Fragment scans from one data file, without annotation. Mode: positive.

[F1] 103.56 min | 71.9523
{40.021 = 1 | 41.038 = 9 | 44.050 = 17 | 55.053 = 3 | 55.935 = 17 | 55.956 = 5 | 56.051 = 14 | 57.055 = 3 | 71.952 = 100}

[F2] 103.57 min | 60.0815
{43.018 = 8 | 44.050 = 100 | 45.058 = 35 | 60.081 = 19}

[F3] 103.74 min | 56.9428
{54.937 = 4 | 56.942 = 100}

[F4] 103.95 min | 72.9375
{41.039 = 14 | 44.013 = 7 | 45.034 = 33 | 55.935 = 100 | 72.937 = 94}

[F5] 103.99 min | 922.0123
{46.065 = 1 | 127.111 = 1 | 922.009 = 100}

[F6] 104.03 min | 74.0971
{44.050 = 37 | 45.058 = 8 | 46.066 = 100 | 74.096 = 19}

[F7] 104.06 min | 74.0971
{44.050 = 27 | 45.058 = 6 | 46.066 = 100 | 74.097 = 18}

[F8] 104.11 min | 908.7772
{85.102 = 1 | 93.068 = 1 | 137.129 = 1 | 150.099 = 1 | 283.019 = 2 | 601.521 = 3 | 602.529 = 1 | 605.547 = 1 | 606.561 = 1 | 626.527 = 1 | 632.567 = 1 | 633.491 = 1 | 647.486 = 1 | 844.776 = 1 | 860.557 = 1 | 876.417 = 1 | 908.775 = 100}

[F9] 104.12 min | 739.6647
{46.066 = 12 | 55.052 = 5 | 67.054 = 14 | 69.071 = 9 | 83.086 = 10 | 84.090 = 6 | 123.115 = 5 | 125.129 = 6 | 139.108 = 6 | 211.203 = 4 | 230.185 = 4 | 247.240 = 4 | 335.167 = 5 | 439.378 = 74 | 440.382 = 100 | 441.378 = 5 | 465.394 = 64 | 466.395 = 77 | 466.518 = 5 | 467.408 = 32 | 468.415 = 51 | 493.420 = 35 | 494.428 = 53 | 495.436 = 14 | 496.441 = 30 | 521.456 = 65 | 522.459 = 77 | 523.462 = 6 | 549.486 = 21 | 550.490 = 77 | 551.500 = 8 | 577.518 = 11 | 578.522 = 20 | 579.529 = 5 | 704.609 = 5 | 739.659 = 21}

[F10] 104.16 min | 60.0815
{43.019 = 10 | 44.050 = 100 | 45.058 = 19 | 60.081 = 18}

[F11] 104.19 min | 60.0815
{43.018 = 5 | 43.028 = 5 | 44.050 = 100 | 45.058 = 35 | 60.081 = 39}

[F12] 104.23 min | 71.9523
{42.035 = 30 | 44.050 = 49 | 55.934 = 7 | 55.957 = 8 | 57.056 = 11 | 71.952 = 100}

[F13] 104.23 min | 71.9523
{41.038 = 4 | 42.035 = 7 | 42.047 = 3 | 44.050 = 15 | 55.054 = 7 | 55.957 = 9 | 57.058 = 14 | 70.065 = 1 | 71.952 = 100}

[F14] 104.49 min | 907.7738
{55.055 = 1 | 57.069 = 1 | 67.052 = 1 | 79.052 = 1 | 86.096 = 1 | 283.019 = 4 | 284.021 = 1 | 287.216 = 1 | 601.501 = 1 | 602.516 = 1 | 603.527 = 1 | 623.450 = 1 | 623.493 = 1 | 625.518 = 1 | 633.490 = 1 | 647.501 = 2 | 648.497 = 1 | 665.499 = 1 | 807.997 = 1 | 846.993 = 1 | 907.769 = 100}

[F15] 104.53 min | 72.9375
{42.034 = 4 | 43.019 = 10 | 45.034 = 14 | 55.934 = 87 | 57.059 = 4 | 72.937 = 100}

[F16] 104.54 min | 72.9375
{43.019 = 6 | 44.014 = 5 | 45.034 = 37 | 53.039 = 8 | 55.935 = 93 | 72.937 = 100}

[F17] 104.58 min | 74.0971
{44.050 = 30 | 46.065 = 100 | 74.097 = 20}

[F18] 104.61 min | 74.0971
{44.050 = 38 | 46.065 = 100 | 74.097 = 15}

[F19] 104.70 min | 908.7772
{99.079 = 1 | 119.086 = 1 | 283.021 = 4 | 287.236 = 1 | 325.904 = 1 | 337.270 = 1 | 597.484 = 3 | 606.548 = 1 | 609.559 = 2 | 623.491 = 1 | 626.519 = 2 | 628.536 = 1 | 630.555 = 1 | 648.504 = 2 | 649.506 = 1 | 668.210 = 1 | 809.012 = 1 | 814.548 = 1 | 822.122 = 1 | 866.525 = 1 | 890.750 = 1 | 908.774 = 100}

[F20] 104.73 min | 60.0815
{44.050 = 100 | 45.058 = 22 | 60.081 = 8}

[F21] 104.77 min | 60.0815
{44.050 = 100 | 45.058 = 31 | 60.081 = 15}

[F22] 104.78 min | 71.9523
{40.008 = 4 | 42.034 = 75 | 44.050 = 50 | 55.934 = 17 | 55.957 = 5 | 56.049 = 16 | 57.058 = 80 | 71.952 = 100}

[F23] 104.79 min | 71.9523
{42.034 = 12 | 43.042 = 1 | 43.454 = 9 | 44.051 = 24 | 55.934 = 8 | 55.958 = 8 | 56.051 = 17 | 57.056 = 16 | 70.063 = 3 | 71.952 = 100}

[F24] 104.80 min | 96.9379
{42.035 = 5 | 55.054 = 32 | 55.945 = 100 | 56.048 = 12 | 67.056 = 18 | 68.981 = 12 | 69.033 = 16 | 77.037 = 20}

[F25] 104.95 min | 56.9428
{55.935 = 100 | 56.049 = 10 | 56.145 = 2 | 56.210 = 1 | 56.942 = 43 | 56.964 = 20 | 57.052 = 4}

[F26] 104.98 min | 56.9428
{41.039 = 30 | 56.942 = 100}

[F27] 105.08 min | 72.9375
{41.038 = 5 | 42.034 = 9 | 43.019 = 6 | 44.050 = 4 | 45.034 = 27 | 55.935 = 100 | 72.937 = 63}

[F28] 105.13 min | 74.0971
{44.050 = 30 | 46.065 = 100 | 74.096 = 24}

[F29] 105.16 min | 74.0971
{44.050 = 41 | 45.058 = 5 | 46.065 = 100 | 74.097 = 20}

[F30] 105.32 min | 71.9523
{40.048 = 2 | 42.034 = 7 | 44.050 = 10 | 54.033 = 10 | 55.957 = 4 | 56.049 = 18 | 57.056 = 10 | 64.045 = 1 | 70.065 = 9 | 71.952 = 100}

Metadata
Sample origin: Homo sapiens
Instrument: 6545 Q-TOF LC/MS
Sample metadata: dose: 10 uL injection
Data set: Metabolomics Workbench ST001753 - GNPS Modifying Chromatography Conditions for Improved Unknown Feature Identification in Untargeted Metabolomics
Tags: GNPS
